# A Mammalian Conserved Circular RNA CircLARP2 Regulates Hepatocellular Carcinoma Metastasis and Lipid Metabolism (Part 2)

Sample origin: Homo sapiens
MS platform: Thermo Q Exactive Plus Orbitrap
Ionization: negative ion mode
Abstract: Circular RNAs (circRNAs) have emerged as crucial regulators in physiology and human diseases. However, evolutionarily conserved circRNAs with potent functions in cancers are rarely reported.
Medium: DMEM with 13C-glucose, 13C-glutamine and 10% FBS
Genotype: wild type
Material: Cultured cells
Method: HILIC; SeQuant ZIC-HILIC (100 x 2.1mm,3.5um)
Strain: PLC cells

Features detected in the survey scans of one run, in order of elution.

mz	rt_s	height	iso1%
338.859	31	2.9e5	-
329.828	31	1.9e5	-
149.937	32	8.4e5	-
147.921	32	6.2e5	-
146.923	32	5.5e5	-
193.926	32	4.8e5	-
339.857	32	3.4e5	23
311.862	32	2.9e5	-
310.855	32	2.6e5	-
306.909	32	2.6e5	-
362.875	32	2.0e5	-
309.856	32	1.9e5	-
102.933	32	1.9e5	-
183.898	32	1.7e5	-
307.907	32	4.3e5	-
320.886	32	3.1e5	-
146.961	32	3.0e5	-
294.880	32	2.6e5	-
297.878	32	2.4e5	-
148.919	32	2.2e5	-
323.884	32	1.7e5	-
174.829	32	4.8e5	-
272.959	32	4.5e5	24
275.906	32	3.2e5	16
304.909	32	7.3e5	16
136.872	32	6.2e5	-
180.862	32	3.9e5	-
178.865	32	3.4e5	-
114.989	32	3.3e5	17
288.936	32	3.1e5	15
326.755	32	3.0e5	-
138.869	32	2.0e5	-
164.927	32	1.9e5	-
276.914	32	1.8e5	-
130.983	33	9.7e5	-
154.933	33	4.4e5	-
148.949	33	3.3e5	-
110.943	33	3.1e5	-
324.758	33	2.9e5	-
156.930	33	2.4e5	19
328.753	33	2.3e5	-
112.940	33	1.8e5	-
304.871	33	1.8e5	-
144.904	33	1.6e5	-
236.759	33	6.6e5	-
188.894	33	2.1e5	-
198.922	33	4.9e5	-
242.943	33	4.8e5	-
378.918	33	3.4e5	-
329.901	33	3.4e5	-
261.914	33	3.3e5	-
310.931	33	3.3e5	-
200.919	33	3.1e5	-
138.860	33	2.9e5	-
192.929	33	2.7e5	-
202.918	33	1.8e5	-
362.941	34	1.1e6	-
294.953	34	1.0e6	13
402.885	34	8.9e5	23
397.888	34	7.1e5	-
365.888	34	6.5e5	-
334.897	34	4.6e5	-
406.880	34	3.7e5	-
430.928	34	3.7e5	-
433.876	34	3.5e5	-
371.900	34	3.2e5	-
498.916	34	3.0e5	-
566.903	34	2.9e5	-
439.888	34	2.6e5	-
297.900	34	2.5e5	-
501.862	34	2.5e5	-
514.893	34	2.2e5	-
266.910	34	2.2e5	-
336.894	34	2.2e5	-
254.917	34	2.1e5	-
446.905	34	2.1e5	-
634.890	34	2.1e5	-
470.872	34	2.0e5	-
464.878	34	1.9e5	-
198.803	34	1.8e5	-
398.886	34	1.7e5	-
582.880	34	1.7e5	-
196.805	34	1.7e5	-
598.853	34	1.0e6	15
530.865	34	9.4e5	-
666.840	34	8.2e5	-
734.828	34	5.4e5	-
401.885	34	4.0e5	-
802.815	34	3.6e5	-
831.832	34	3.0e5	-
392.895	34	2.9e5	-
797.837	34	2.3e5	-
668.842	34	2.1e5	-
507.875	34	2.0e5	-
335.896	34	2.0e5	-
360.995	34	1.8e5	-
967.807	34	1.7e5	-
100.905	34	5.6e5	-
141.895	34	5.2e5	-
100.904	34	4.0e5	-
